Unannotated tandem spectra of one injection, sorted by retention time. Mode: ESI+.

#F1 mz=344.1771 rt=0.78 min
Mz: [88.0419,116.0679,181.0979,201.1295,227.0830,227.1026,229.0972,229.1207,230.0945,230.1304]
relInt: [44,77,56,37,45,63,53,100,40,83]

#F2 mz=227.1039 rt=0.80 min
Mz: [116.0688,186.9521,203.0257,204.9038,204.9648,208.0224,209.0855,210.1000,211.1084,227.1054]
relInt: [18,17,26,17,17,20,80,18,41,100]

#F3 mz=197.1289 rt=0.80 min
Mz: [120.0854,167.1707,169.1271,170.1376,197.1250]
relInt: [9,2,13,6,100]

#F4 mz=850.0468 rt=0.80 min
Mz: [175.9834,324.8884,337.9388,431.9567,451.9465,543.9590,655.9876,675.9825,808.0031,809.0073]
relInt: [8,8,8,13,8,9,11,14,100,20]

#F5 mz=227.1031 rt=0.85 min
Mz: [169.0995,181.1270,181.9594,182.1045,200.1591,209.0789,209.1001,211.0988,223.1567,227.1026]
relInt: [27,41,22,49,25,33,51,60,21,100]

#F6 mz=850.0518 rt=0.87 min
Mz: [227.9228,245.9384,299.9302,319.9408,414.2028,431.9460,543.9595,675.9583,808.0031,809.0021]
relInt: [14,7,7,6,6,8,13,20,100,13]

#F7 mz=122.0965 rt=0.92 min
Mz: [105.0701,122.0978]
relInt: [43,100]

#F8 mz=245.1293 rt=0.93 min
Mz: [116.0713,129.0973,144.0867,171.1445,180.9202,185.0257,187.0923,187.9844,227.2314,245.1283]
relInt: [17,12,21,16,13,14,10,15,12,100]

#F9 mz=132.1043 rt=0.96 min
Mz: [86.1010,101.0544,105.0492,132.1013]
relInt: [31,13,15,100]

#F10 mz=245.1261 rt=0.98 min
Mz: [98.0472,172.1156,173.0913,177.0216,201.1307,217.1245,228.1316,229.1071,233.9141,245.1256]
relInt: [24,17,18,20,61,21,16,24,22,100]

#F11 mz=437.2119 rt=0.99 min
Mz: [203.0435,203.0688,203.1020,204.1096,272.0984,302.1543,322.1913,329.1712,365.1617,390.0356]
relInt: [20,16,100,35,14,12,23,19,16,16]

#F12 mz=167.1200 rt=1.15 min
Mz: [120.0800,143.9929,162.0072,167.1193]
relInt: [11,10,18,100]

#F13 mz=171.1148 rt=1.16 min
Mz: [84.9549,112.1148,162.0108,171.1120]
relInt: [23,14,13,100]

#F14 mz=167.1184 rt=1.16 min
Mz: [84.9535,125.9854,126.0187,143.9798,143.9942,144.9999,150.0437,163.0106,167.1150]
relInt: [23,8,4,10,10,6,7,13,100]

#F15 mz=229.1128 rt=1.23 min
Mz: [116.0582,181.0888,183.0993,183.1189,183.1527,197.0959,199.1211,204.9646,211.1054,212.1124]
relInt: [21,33,23,26,17,31,19,28,100,21]

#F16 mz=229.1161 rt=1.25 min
Mz: [86.0918,116.0097,116.0756,178.1209,181.0964,183.0885,183.1153,211.1076,213.1924,218.9621]
relInt: [25,25,29,16,100,27,33,80,20,20]

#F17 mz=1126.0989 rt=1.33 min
Mz: [188.0701,189.0712,205.0519,205.0968,206.0977,922.0135,922.9744,923.0255]
relInt: [48,7,5,100,22,33,5,6]

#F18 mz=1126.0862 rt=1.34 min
Mz: [188.0679,189.0750,205.0979,206.0973,921.9888,923.0128]
relInt: [28,8,100,12,23,5]

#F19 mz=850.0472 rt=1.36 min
Mz: [299.9203,328.9794,523.9570,655.9688,675.9869,807.8400,807.8846,807.9916,808.9991,850.0495]
relInt: [7,7,6,8,10,9,10,100,21,60]

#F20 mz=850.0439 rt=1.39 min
Mz: [246.9252,319.9134,411.9293,543.9661,583.9672,655.9384,675.9802,807.9966,808.9791,850.0372]
relInt: [9,9,7,8,9,8,18,100,30,53]

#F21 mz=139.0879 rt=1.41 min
Mz: [92.0561,107.0596,121.0735,139.0883]
relInt: [3,9,42,100]

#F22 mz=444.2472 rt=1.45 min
Mz: [134.0619,154.9409,230.1135,231.1042,244.0682,244.0957,244.1327,246.1323,306.8816,371.1914]
relInt: [7,15,100,9,28,11,57,14,14,14]

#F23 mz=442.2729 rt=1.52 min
Mz: [154.0900,169.1330,210.8909,213.0954,221.1355,230.1194,231.0870,232.1254,244.1282,356.0948]
relInt: [13,13,10,23,13,100,14,11,43,16]

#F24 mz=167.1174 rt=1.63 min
Mz: [84.9568,108.0469,111.0594,125.9791,143.9991,162.0054,162.9922,167.1181]
relInt: [13,11,15,20,22,14,12,100]

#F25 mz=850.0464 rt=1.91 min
Mz: [452.9559,563.9296,563.9720,655.9847,675.9614,676.0355,808.0030,809.0060,810.0146,850.0433]
relInt: [9,6,8,9,15,6,100,14,10,48]

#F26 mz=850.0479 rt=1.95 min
Mz: [236.9648,319.9354,523.9543,543.9632,655.9471,675.9456,675.9840,808.0036,809.0078,850.0558]
relInt: [8,7,6,12,6,7,11,100,15,31]

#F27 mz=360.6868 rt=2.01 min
Mz: [110.0718,116.0527,116.0731,129.1052,131.0824,148.0569,234.1210,244.1262,251.1450,339.0885]
relInt: [34,46,100,20,22,19,23,24,20,19]

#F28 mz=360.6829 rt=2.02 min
Mz: [110.0709,116.0713,163.0749,181.0656,197.1555,227.0651,351.2526,358.2180,359.1348,360.6862]
relInt: [67,100,27,28,20,21,21,24,24,44]

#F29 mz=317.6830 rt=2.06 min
Mz: [116.0670,130.0536,131.0546,136.0735,148.0603,227.0985,244.1295,244.1755,256.1620,292.1663]
relInt: [31,38,27,56,42,31,100,37,35,40]

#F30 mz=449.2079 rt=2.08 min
Mz: [104.0438,104.0566,175.1090,185.0915,247.0808,247.1135,271.1152,316.1093,334.1453,335.1517]
relInt: [24,24,23,28,30,100,20,38,40,19]

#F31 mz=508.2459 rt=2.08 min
Mz: [110.0708,138.0626,190.1377,217.0650,269.1665,308.1629,419.1920,483.1317,496.6836,508.2526]
relInt: [18,12,10,12,11,11,16,11,11,100]

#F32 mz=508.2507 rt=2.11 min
Mz: [110.0732,166.0593,227.1172,244.1542,245.0933,271.0986,391.2044,400.1765,419.1976,508.2473]
relInt: [25,25,52,16,38,19,27,17,19,100]

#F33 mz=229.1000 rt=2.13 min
Mz: [98.0205,117.9363,125.0532,125.0737,168.1095,169.0420,181.0962,182.0939,182.1513,211.0983]
relInt: [12,12,10,17,12,10,100,15,11,20]

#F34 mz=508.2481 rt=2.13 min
Mz: [110.0330,110.0692,141.0676,189.0485,213.9913,215.1275,227.1133,264.0971,401.1974,508.2550]
relInt: [20,46,14,17,15,16,62,19,17,100]

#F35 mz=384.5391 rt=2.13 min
Mz: [183.1516,199.1067,207.1244,217.1148,235.1188,249.1016,252.1745,266.1241,286.1679,363.1709]
relInt: [76,35,33,100,50,43,37,92,47,51]

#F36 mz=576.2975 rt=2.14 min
Mz: [112.0790,183.1503,217.1167,245.0964,314.1687,315.1778,328.1402,350.1415,363.1747,373.1389]
relInt: [33,64,56,56,100,53,34,33,72,37]

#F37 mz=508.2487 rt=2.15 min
Mz: [110.0737,111.0707,120.0737,138.0613,159.0985,207.1506,227.1109,391.2074,490.1670,508.2480]
relInt: [19,6,4,7,4,4,17,9,5,100]

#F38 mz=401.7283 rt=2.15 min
Mz: [136.0560,147.0779,181.1292,227.0912,244.1299,245.1318,282.1840,299.2034,300.2103,305.1030]
relInt: [26,45,21,21,100,22,21,22,22,21]

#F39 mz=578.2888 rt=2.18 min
Mz: [229.1521,309.1631,314.1626,333.1118,350.1268,350.1451,376.1857,514.2719,575.2775,576.2859]
relInt: [57,71,82,53,85,81,100,50,72,78]

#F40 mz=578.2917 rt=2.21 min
Mz: [185.0932,217.1182,229.1521,266.1307,314.1669,332.1338,350.1328,376.1960,514.2916,578.2925]
relInt: [31,65,29,24,39,21,62,43,30,100]

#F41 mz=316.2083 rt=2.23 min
Mz: [90.0538,102.0937,148.0621,185.1266,201.1279,225.1222,231.1293,241.0855,247.1275,299.1310]
relInt: [44,100,54,31,33,36,27,24,33,25]

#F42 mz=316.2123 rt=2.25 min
Mz: [102.0611,102.0896,130.0487,136.0727,148.0614,160.0908,187.1022,201.0910,201.1237,230.1182]
relInt: [25,42,22,19,100,28,27,21,28,32]

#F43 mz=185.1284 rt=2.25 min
Mz: [114.0961,185.1279]
relInt: [13,100]

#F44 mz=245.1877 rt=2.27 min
Mz: [130.0521,183.1809,187.0844,189.1356,198.1164,199.1669,221.8885,245.1892]
relInt: [35,36,33,29,68,46,56,100]

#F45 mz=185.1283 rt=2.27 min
Mz: [84.0350,121.0614,146.9615,150.1394,185.1258]
relInt: [17,18,15,12,100]

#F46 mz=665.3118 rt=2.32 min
Mz: [185.0895,201.1041,203.1050,254.1234,300.1505,301.1573,305.1278,463.2175,486.4995,665.3093]
relInt: [13,12,100,11,30,12,11,26,16,37]

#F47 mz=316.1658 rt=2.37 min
Mz: [157.1076,197.1360,201.1225,228.1057,230.1546,256.2662,272.1355,281.0952,314.2133,316.1693]
relInt: [12,12,13,16,15,13,100,13,14,20]

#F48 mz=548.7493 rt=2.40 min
Mz: [181.0905,183.1481,195.0769,229.1143,229.1542,230.1567,241.0844,369.1268,369.1485,546.2744]
relInt: [7,9,8,8,100,13,14,8,8,8]

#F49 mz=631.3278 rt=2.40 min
Mz: [217.1228,218.1152,244.1096,244.1346,247.1157,266.1435,276.1154,318.1334,359.2075,631.3361]
relInt: [47,41,51,100,89,39,39,45,42,81]

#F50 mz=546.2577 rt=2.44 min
Mz: [159.0941,215.1412,217.1334,230.1447,261.1238,320.1572,340.1387,453.2122,544.2985,546.2634]
relInt: [30,54,36,44,30,44,49,39,46,100]

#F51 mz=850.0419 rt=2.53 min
Mz: [479.0598,563.9401,635.9673,655.9756,675.9911,682.2530,807.8806,808.0026,809.0090,850.0541]
relInt: [10,13,12,15,22,11,13,100,22,50]

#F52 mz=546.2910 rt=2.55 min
Mz: [173.1288,233.1243,261.1215,262.1238,376.1862,377.1951,378.1934,431.2269,544.2568,546.2855]
relInt: [12,47,62,12,100,24,14,13,13,40]

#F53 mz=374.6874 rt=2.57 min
Mz: [167.0809,185.0940,215.0813,217.1342,233.0926,243.0789,244.1644,245.1667,261.0902,262.0973]
relInt: [49,21,15,14,34,16,100,14,14,11]

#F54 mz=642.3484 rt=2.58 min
Mz: [198.1179,226.1159,227.1213,230.1005,355.1568,357.1784,472.2403,473.2442,525.2685,642.3455]
relInt: [15,65,12,9,38,15,100,20,11,93]

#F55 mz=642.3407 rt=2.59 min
Mz: [226.0933,226.1195,355.1604,375.1898,454.2356,455.2078,472.2400,473.2416,525.2614,642.3464]
relInt: [13,38,25,19,14,19,92,38,22,100]

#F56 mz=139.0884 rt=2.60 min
Mz: [94.0669,109.0788,110.1255,121.0804,139.0865]
relInt: [5,11,1,21,100]

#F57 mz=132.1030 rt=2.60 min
Mz: [86.0976]
relInt: [100]

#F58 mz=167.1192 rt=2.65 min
Mz: [125.9874,143.9867,151.0571,161.9871,167.1155]
relInt: [46,26,9,28,100]

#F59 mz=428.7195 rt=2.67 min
Mz: [169.1011,185.1636,195.1110,214.1169,215.1062,215.1371,244.1279,272.1616,284.1256,409.2415]
relInt: [15,13,28,16,17,100,21,34,14,20]

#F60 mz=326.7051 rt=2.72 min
Mz: [86.0964,147.0742,176.0850,185.1248,185.1701,199.1013,213.1663,228.0838,244.1293,310.2083]
relInt: [29,24,17,31,44,18,22,15,100,22]

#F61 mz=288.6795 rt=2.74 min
Mz: [110.0704,116.0320,116.0716,117.0737,178.1342,211.1397,223.1592,233.1428,251.1508,252.1422]
relInt: [37,6,100,13,20,4,17,4,44,4]

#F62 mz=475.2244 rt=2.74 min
Mz: [150.0603,186.1239,219.0860,229.1233,229.1555,230.1720,239.1352,313.1058,324.1596,475.2248]
relInt: [15,16,17,16,100,17,14,14,15,25]

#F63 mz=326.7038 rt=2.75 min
Mz: [120.0327,120.0653,185.1659,186.1720,211.1472,213.1362,213.1602,214.1651,227.0962,244.1234]
relInt: [17,33,54,20,22,15,42,17,29,100]

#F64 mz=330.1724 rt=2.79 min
Mz: [120.0813,143.1229,148.0606,171.1118,217.1307,227.1078,245.1164,246.1179,268.1664,316.1620]
relInt: [11,18,25,22,19,11,100,22,35,12]

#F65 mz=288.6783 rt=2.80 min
Mz: [86.0984,110.0721,116.0710,117.0724,178.1299,223.1544,251.1494,252.1537]
relInt: [6,24,100,5,9,29,47,6]

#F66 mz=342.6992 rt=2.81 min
Mz: [133.0603,134.0666,185.1666,211.1495,213.0892,215.1354,230.1129,231.1157,243.1318,244.1436]
relInt: [37,11,26,16,67,31,100,13,89,23]

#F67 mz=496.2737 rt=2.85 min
Mz: [183.0759,183.1446,184.1511,266.1151,351.2097,352.1723,352.2186,379.1975,380.2006,478.2329]
relInt: [21,35,16,67,100,17,19,85,28,15]

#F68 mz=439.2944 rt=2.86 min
Mz: [120.0823,211.1443,212.1462,213.1208,223.0735,229.1545,232.1769,292.0885,326.2106,439.2972]
relInt: [11,42,16,15,11,100,11,11,51,85]

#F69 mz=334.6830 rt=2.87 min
Mz: [86.0981,184.1080,195.0766,201.1235,202.1283,212.1032,213.0990,229.1181,229.1555,309.1525]
relInt: [10,4,5,100,9,37,5,22,34,5]

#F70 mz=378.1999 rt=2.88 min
Mz: [87.0980,132.1023,201.1180,203.0582,212.1116,213.1140,228.1284,229.1523,261.0251,316.1520]
relInt: [24,43,36,37,50,19,20,100,20,30]

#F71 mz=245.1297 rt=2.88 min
Mz: [84.0694,198.0267,211.1031,227.1411]
relInt: [20,100,52,73]

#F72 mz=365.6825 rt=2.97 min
Mz: [120.0818,167.0834,215.0811,217.1292,229.1538,238.1304,243.0750,244.1652,290.1576,327.0126]
relInt: [19,30,20,34,43,27,23,100,23,17]

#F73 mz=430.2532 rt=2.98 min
Mz: [215.1310,216.1187,217.1360,218.1396,230.1168,243.1313,245.1282,252.1212,337.1886,365.2297]
relInt: [21,34,26,12,100,31,29,12,13,18]

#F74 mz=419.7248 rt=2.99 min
Mz: [183.1540,184.1448,217.1303,218.1313,230.1123,231.1160,245.1272,252.1280,337.2254,365.2157]
relInt: [8,5,10,6,100,10,12,5,11,22]

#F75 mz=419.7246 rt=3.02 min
Mz: [104.0359,155.0869,185.1829,211.1428,230.1128,231.1040,231.1240,245.1306,337.2082,365.2155]
relInt: [10,13,10,11,100,11,10,24,11,11]

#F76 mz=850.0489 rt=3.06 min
Mz: [227.9247,228.9117,299.9292,428.2133,431.9414,543.9728,807.8929,808.0014,809.0094,850.0381]
relInt: [5,5,6,5,7,8,4,100,17,27]

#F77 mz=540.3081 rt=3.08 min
Mz: [200.1401,215.1391,216.1440,228.1326,229.1236,246.1298,308.2007,316.1868,325.1830,535.3234]
relInt: [53,100,9,36,9,9,10,12,7,8]

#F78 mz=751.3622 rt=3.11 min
Mz: [169.1347,233.1336,261.1232,263.1388,326.1539,326.1791,361.1898,489.2336,490.2375,751.3683]
relInt: [8,22,24,29,13,12,9,26,14,100]

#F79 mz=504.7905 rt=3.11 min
Mz: [213.0937,215.1412,229.1584,230.1123,231.1166,325.1851,329.1813,339.1965,438.2693,469.2504]
relInt: [9,8,7,100,8,5,6,8,6,5]

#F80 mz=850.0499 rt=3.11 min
Mz: [230.1111,267.9894,537.2466,563.9809,675.9710,676.9664,807.8550,807.9998,809.0101,850.0472]
relInt: [6,9,6,7,29,6,7,100,27,52]

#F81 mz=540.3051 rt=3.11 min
Mz: [195.1207,200.1395,211.1455,215.1380,228.1096,228.1375,316.1884,409.2444,426.2741,537.3066]
relInt: [12,52,12,100,12,33,23,12,12,14]

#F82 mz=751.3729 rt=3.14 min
Mz: [169.1326,230.9017,261.1111,263.1346,326.1718,329.1180,343.2048,489.2318,711.9547,751.3692]
relInt: [22,20,22,43,27,20,48,30,30,100]

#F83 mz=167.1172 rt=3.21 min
Mz: [161.9855,162.0073,167.1166]
relInt: [15,13,100]

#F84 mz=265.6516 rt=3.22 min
Mz: [86.0974,120.0672,127.0870,169.0872,206.1156,217.1317,229.1423,245.1290,256.1407,257.1574]
relInt: [61,57,100,24,44,60,50,24,59,38]

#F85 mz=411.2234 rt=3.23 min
Mz: [155.0770,169.1357,195.0737,213.0751,215.1335,241.0811,272.1633,310.2145,367.2415,385.2480]
relInt: [26,84,33,25,34,67,100,32,45,40]

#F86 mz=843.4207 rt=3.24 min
Mz: [215.1308,229.1567,504.2502,504.2840,562.0876,603.3538,647.3064,744.3596,790.5948,843.4139]
relInt: [19,40,36,26,21,23,19,36,18,100]

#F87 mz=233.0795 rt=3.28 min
Mz: [199.0062,233.0793]
relInt: [12,100]

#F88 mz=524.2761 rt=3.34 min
Mz: [171.1487,172.1443,199.1425,200.1535,241.1541,245.1120,246.1040,247.0382,247.0989,342.1841]
relInt: [60,19,100,14,14,69,15,14,15,25]

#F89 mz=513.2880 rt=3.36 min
Mz: [171.1500,199.1435,245.1144,246.1187,342.1810,414.2230,455.2686]
relInt: [16,26,100,12,6,5,5]

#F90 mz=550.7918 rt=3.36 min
Mz: [217.1349,230.1140,231.1186,235.1435,245.1272,252.1345,263.1390,337.2221,365.2180,507.2629]
relInt: [7,100,15,13,7,7,16,11,12,7]

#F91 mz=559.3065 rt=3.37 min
Mz: [217.1356,230.0836,230.1152,235.1404,245.1276,263.1391,316.1419,337.2243,360.1916,380.1332]
relInt: [18,34,100,19,20,24,28,18,22,18]

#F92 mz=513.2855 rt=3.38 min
Mz: [171.1535,199.1087,199.1427,200.1479,227.1074,245.1118,246.0907,246.1171,342.1829,500.7592]
relInt: [15,18,29,7,10,100,7,21,8,9]

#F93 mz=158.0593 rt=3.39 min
Mz: [112.0635,158.0561]
relInt: [19,100]

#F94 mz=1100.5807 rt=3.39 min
Mz: [219.1068,230.1190,337.2318,365.2144,462.2786,594.3273,595.3137,871.4857,913.3943,1100.5746]
relInt: [24,24,63,32,40,25,28,25,29,100]

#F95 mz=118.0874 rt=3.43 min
Mz: [117.0829,118.0864]
relInt: [17,100]

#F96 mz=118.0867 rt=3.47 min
Mz: [118.0854]
relInt: [100]

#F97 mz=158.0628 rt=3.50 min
Mz: [125.0021,158.0594]
relInt: [20,100]

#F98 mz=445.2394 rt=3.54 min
Mz: [155.0755,217.1345,229.1550,235.1404,245.1293,253.1285,263.1396,286.1717,383.2338,399.2148]
relInt: [23,35,100,67,43,21,74,37,34,27]

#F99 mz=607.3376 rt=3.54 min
Mz: [133.0584,161.0988,214.1679,218.1389,229.1503,230.1132,231.1101,376.1727,393.3009,594.3045]
relInt: [10,9,14,15,16,100,19,10,11,12]

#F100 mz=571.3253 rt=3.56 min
Mz: [126.0543,171.1519,199.1085,199.1438,227.1099,229.1299,245.1317,344.1773,427.2907,526.2579]
relInt: [22,78,30,100,19,23,29,64,22,19]

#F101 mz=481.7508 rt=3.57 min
Mz: [103.0547,120.0820,171.1154,199.1124,223.0768,223.1038,224.1112,226.1214,227.1023,245.1310]
relInt: [22,100,18,26,18,46,20,14,29,17]

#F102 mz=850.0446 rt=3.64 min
Mz: [299.9372,319.9291,451.9537,675.9758,807.8588,807.9216,807.9944,808.0779,808.9884,850.0387]
relInt: [8,8,10,12,9,14,100,9,30,47]

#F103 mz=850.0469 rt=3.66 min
Mz: [245.9317,248.9233,299.9206,304.9201,319.9302,675.9676,808.0029,809.0001,809.9907,850.0383]
relInt: [6,15,8,5,6,10,100,19,5,37]

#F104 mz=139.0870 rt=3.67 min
Mz: [94.0660,95.0549,109.0787,121.0775,139.0893]
relInt: [8,9,12,6,100]

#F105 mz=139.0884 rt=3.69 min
Mz: [94.0482,95.0848,109.0893,112.0136,121.0792,139.0866]
relInt: [8,3,2,5,15,100]

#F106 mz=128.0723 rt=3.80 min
Mz: [93.0328,128.0706]
relInt: [5,100]

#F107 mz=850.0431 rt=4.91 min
Mz: [236.9609,247.9350,319.9188,563.9608,675.9698,807.9124,807.9981,809.0070,809.9644,850.0483]
relInt: [7,12,9,11,13,10,100,11,8,36]

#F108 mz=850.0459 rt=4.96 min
Mz: [357.9332,523.9540,563.9658,675.9840,807.8931,807.9975,808.9933,809.0211,809.9789,850.0518]
relInt: [11,13,13,33,13,100,19,19,11,68]

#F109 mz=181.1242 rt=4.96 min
Mz: [109.0608,111.0765,163.0877,181.1239]
relInt: [12,8,14,100]

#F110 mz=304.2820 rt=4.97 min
Mz: [244.9819,261.1099,263.1301,263.3212,281.1223,286.8325,304.2836]
relInt: [2,9,11,3,5,9,100]

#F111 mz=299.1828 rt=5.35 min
Mz: [95.0854,151.1672,161.0662,163.1471,239.2240,241.2225,243.1180,250.8764,279.2303,299.1843]
relInt: [10,6,6,15,30,10,15,13,11,100]

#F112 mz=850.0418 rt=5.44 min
Mz: [241.9548,245.9340,248.9229,437.1916,442.1460,563.9727,807.8132,808.0121,809.0123,809.9879]
relInt: [10,10,13,13,9,12,10,100,19,16]

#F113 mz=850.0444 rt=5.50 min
Mz: [211.1471,245.9397,357.9572,437.1983,543.9630,563.9541,695.9856,807.9993,808.9977,850.0519]
relInt: [10,10,10,8,10,8,9,100,36,53]

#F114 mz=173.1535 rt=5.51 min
Mz: [86.0890,89.0311,89.0552,101.0627,103.0783,117.1008,132.0877,149.9421,155.9800,173.1558]
relInt: [9,7,14,10,32,11,8,8,8,100]

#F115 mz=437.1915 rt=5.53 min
Mz: [198.1135,200.8687,223.1992,248.0771,287.0908,303.0861,304.0844,323.1591,409.9693,421.9568]
relInt: [88,92,100,73,65,63,82,94,78,86]

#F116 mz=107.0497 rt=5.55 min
Mz: [106.9968,107.0200,107.0489]
relInt: [10,10,100]

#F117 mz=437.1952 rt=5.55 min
Mz: [183.1476,257.9604,282.1122,283.1094,323.9754,343.0456,348.0303,361.0855,395.1333,437.1920]
relInt: [16,12,10,11,13,8,12,10,10,100]

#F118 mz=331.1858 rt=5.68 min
Mz: [130.8804,175.1274,276.1414,277.1632,309.0575,331.1883]
relInt: [6,18,9,15,4,100]

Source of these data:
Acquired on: maXis
Run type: blank
Project: Staphylococcus healthy skin isolates
